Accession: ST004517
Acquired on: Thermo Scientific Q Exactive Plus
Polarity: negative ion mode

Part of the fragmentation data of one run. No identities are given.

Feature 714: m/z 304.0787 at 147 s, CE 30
mz,intensity
61.9883,100
125.0239,3

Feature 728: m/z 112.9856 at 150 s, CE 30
mz,intensity
70.0912,100
68.2822,97
68.9344,96
57.9881,89

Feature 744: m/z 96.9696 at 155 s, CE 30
mz,intensity
78.9590,100
96.9693,13

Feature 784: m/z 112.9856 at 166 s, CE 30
mz,intensity
75.1647,100
99.8762,80
67.9267,77
62.5299,69
65.6072,69

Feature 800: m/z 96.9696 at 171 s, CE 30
mz,intensity
78.9590,100
96.9693,16

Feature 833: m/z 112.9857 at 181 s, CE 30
mz,intensity
55.1952,100
110.4215,99

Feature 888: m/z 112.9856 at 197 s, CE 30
mz,intensity
56.2901,100
68.6733,86
66.1888,85
94.8091,84
66.0021,82

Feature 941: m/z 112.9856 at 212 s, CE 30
mz,intensity
100.4161,100
110.2487,98
63.1611,93
70.5746,93
82.3885,82
56.9212,79
53.6965,77

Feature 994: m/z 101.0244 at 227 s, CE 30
mz,intensity
68.7129,100
92.7505,99
90.4495,94
50.3434,94
50.4578,92
65.9254,88

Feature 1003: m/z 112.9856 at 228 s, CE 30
mz,intensity
101.2819,100
102.6426,83
95.2263,82
60.2388,79
54.1011,71

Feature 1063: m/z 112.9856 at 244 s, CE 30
mz,intensity
68.0150,100
97.4411,68
68.0191,43
52.3533,21
97.4357,18
84.0489,17

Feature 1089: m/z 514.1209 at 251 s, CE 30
mz,intensity
61.9883,100
451.1253,16
289.0730,8

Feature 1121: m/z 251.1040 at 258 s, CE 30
mz,intensity
73.0407,100
221.0929,80
164.0719,36
101.0242,25
147.0447,20
59.0139,16
72.9930,13
61.0295,6
177.1040,5
103.0511,4
222.0988,3
87.0428,3
193.2012,3

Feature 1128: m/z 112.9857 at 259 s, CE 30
mz,intensity
68.6859,100
97.4421,37
97.4368,36
90.5545,30
60.1317,27
55.1431,25

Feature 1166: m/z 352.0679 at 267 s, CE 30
mz,intensity
61.9884,100
306.1090,6

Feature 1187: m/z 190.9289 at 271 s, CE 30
mz,intensity
146.9378,100
188.0560,34
185.7755,26

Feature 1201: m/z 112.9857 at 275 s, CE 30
mz,intensity
71.2552,100
51.8229,88

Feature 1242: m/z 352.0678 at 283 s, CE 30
mz,intensity
61.9884,100
247.0565,3

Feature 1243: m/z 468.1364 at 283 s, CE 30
mz,intensity
61.9884,100

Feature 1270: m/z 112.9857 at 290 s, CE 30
mz,intensity
94.3662,100
82.9805,77

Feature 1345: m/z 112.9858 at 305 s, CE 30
mz,intensity
70.2882,100
52.1572,99
77.3021,93
67.1720,90
63.3979,78
61.8547,74

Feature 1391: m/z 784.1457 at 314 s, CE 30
mz,intensity
369.0287,100
289.0718,20
370.0322,9
230.9970,7
245.0826,6
448.9861,3

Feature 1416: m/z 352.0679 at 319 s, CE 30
mz,intensity
61.9884,100

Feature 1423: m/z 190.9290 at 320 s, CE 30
mz,intensity
146.9391,100
176.0113,89
154.3877,18

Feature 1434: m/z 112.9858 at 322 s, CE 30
mz,intensity
62.1452,100
70.3154,84
90.6964,83
72.8771,81

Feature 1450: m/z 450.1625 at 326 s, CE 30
mz,intensity
61.9884,100
387.1663,62
68.0225,22
59.0139,10
137.0249,7
163.1137,7
101.0247,5
113.0247,5
207.1033,4
430.6650,4
253.8021,3
179.0258,3
98.9822,3

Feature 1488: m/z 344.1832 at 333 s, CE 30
mz,intensity
309.1461,100
326.1722,66
344.1794,58
116.0717,40
130.0872,22
166.0874,22
109.0168,14
98.0248,14
265.1555,13
229.1564,12
211.1461,11
310.1497,10
129.1035,9
327.1771,9

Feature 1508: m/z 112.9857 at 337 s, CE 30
mz,intensity
97.4386,100
105.5513,65
54.9987,63
79.9350,57
53.4235,56
72.0227,53

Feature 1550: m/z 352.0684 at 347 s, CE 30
mz,intensity
61.9884,100
68.9672,4
137.0248,4
216.9814,3

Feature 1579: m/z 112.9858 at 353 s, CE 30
mz,intensity
64.9384,100
54.9444,98
85.1037,94
76.9229,88

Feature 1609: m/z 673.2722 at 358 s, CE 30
mz,intensity
383.1929,100
289.0725,23
384.1970,6
105.0558,5
101.0244,5
245.0829,4
72.9931,3

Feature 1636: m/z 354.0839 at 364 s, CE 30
mz,intensity
61.9884,100

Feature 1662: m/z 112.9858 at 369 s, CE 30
mz,intensity
68.6648,100
97.4411,33
97.4355,31
95.0408,25
87.5334,25
50.5605,24
88.6864,24
58.7910,23

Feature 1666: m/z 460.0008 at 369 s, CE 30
mz,intensity
61.9885,100
460.0019,3

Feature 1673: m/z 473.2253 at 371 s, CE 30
mz,intensity
128.0356,100
242.1215,33
358.9997,31
113.0352,30
314.3851,29
74.8789,26

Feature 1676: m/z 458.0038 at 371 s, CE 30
mz,intensity
61.9884,100

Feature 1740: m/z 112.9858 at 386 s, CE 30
mz,intensity
68.5569,100
97.4393,50
89.0639,24
50.8327,22
100.4076,20
57.5447,20
86.1926,19

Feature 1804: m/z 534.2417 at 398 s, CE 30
mz,intensity
61.9885,100
186.0094,10
269.1718,10
438.3949,9
438.0152,9
406.3003,9
110.0834,8

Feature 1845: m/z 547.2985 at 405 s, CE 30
mz,intensity
376.1741,100
399.1156,99
61.9365,85

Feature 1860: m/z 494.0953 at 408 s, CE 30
mz,intensity
431.0989,100
311.0567,80
67.9376,39
61.9884,28
283.0623,21
341.0682,8
432.1048,7
312.0610,5
191.7704,5
50.9160,5
218.8529,4

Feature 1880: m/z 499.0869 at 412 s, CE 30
mz,intensity
431.0987,100
311.0563,87
283.0612,30
432.1034,8
341.0682,7
312.0625,6
323.0583,3

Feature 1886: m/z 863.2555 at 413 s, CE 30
mz,intensity
431.0985,100
311.0564,85
283.0614,24
432.1017,18
312.0595,10
341.0664,7
67.9049,3

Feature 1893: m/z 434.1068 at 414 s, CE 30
mz,intensity
434.1068,100
314.0650,50
312.0604,30
313.0624,24
284.0648,18
285.0668,16
286.0695,16
344.0758,9
311.0564,8
283.0595,5
342.0703,5
324.0614,3
326.0641,3
416.4221,3

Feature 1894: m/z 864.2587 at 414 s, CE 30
mz,intensity
432.1020,100
431.0987,99
311.0566,91
312.0599,64
283.0612,30
284.0641,16
433.1038,14
207.1261,10
341.0668,8
342.0706,7
251.1157,6
313.0623,5
154.0625,4
117.0346,3

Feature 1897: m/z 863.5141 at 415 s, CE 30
mz,intensity
431.0986,100
311.0565,93
283.0616,28
432.1019,16
312.0601,12
341.0673,9
863.5125,6
323.0565,3
284.0646,3

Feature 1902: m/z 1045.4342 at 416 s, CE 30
mz,intensity
613.2870,100
431.0985,79
311.0566,77
283.0612,19
614.2905,12
99.0087,12
341.0674,9
312.0601,6
113.0244,5
432.1015,5
191.0564,4
89.0244,4

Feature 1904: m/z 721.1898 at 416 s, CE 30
mz,intensity
431.0988,100
245.0934,78
311.0566,70
203.0828,24
283.0623,17
74.0247,13
432.1017,9
312.0616,8
311.0894,5
431.0403,5
116.0357,5
289.0853,5
246.0963,5
50.9936,4

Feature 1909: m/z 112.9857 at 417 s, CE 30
mz,intensity
56.8982,100
97.6303,93
64.6743,92
56.2794,87
59.0983,85
55.2578,84
73.1097,84
96.4608,83

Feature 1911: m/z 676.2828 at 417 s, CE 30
mz,intensity
613.2880,100
61.9884,41
614.2909,15
99.0088,11
630.3217,5
89.0244,4
149.0463,4
191.0564,4
322.0801,4
647.4433,3
220.9972,3
277.7784,3

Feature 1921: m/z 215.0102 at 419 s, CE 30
mz,intensity
215.0102,100
67.8867,11
144.0093,4
67.8827,4
81.9976,2
203.9187,2
202.9057,2
166.0165,2

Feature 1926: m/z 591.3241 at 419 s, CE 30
mz,intensity
67.8809,100
249.8710,13
273.0710,13
525.6885,12
74.8993,12
225.8794,12
262.7532,11

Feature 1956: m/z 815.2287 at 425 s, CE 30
mz,intensity
284.0327,100
815.2272,57
285.0395,40
383.0078,33
255.0302,28
227.0346,12
609.1444,11
125.0245,8
303.0524,8
205.0508,6
283.0261,6
256.0364,5
591.1378,5
151.0038,5

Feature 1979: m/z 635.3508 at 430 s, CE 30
mz,intensity
61.9885,100
367.4052,26
96.0094,23
164.8739,23

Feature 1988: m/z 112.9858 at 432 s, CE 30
mz,intensity
93.4716,100
82.4412,92
58.9392,89
102.7053,87

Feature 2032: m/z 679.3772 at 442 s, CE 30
mz,intensity
61.9885,100
223.0622,13
329.7125,12
315.6560,12
276.1547,12
194.1573,11
485.9301,11
334.3788,11
172.9918,10
92.0410,10

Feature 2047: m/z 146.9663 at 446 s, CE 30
mz,intensity
61.9884,100
102.9489,18
87.9254,8
123.9466,3

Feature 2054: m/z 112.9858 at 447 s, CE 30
mz,intensity
64.0672,100

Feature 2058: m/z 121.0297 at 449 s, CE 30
mz,intensity
100.8026,100

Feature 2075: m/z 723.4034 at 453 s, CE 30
mz,intensity
61.9884,100
571.1586,16
125.0249,14
222.9267,11
116.8983,11

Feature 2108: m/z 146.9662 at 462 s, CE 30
mz,intensity
61.9884,100
102.9490,11
87.9255,6
58.9590,4
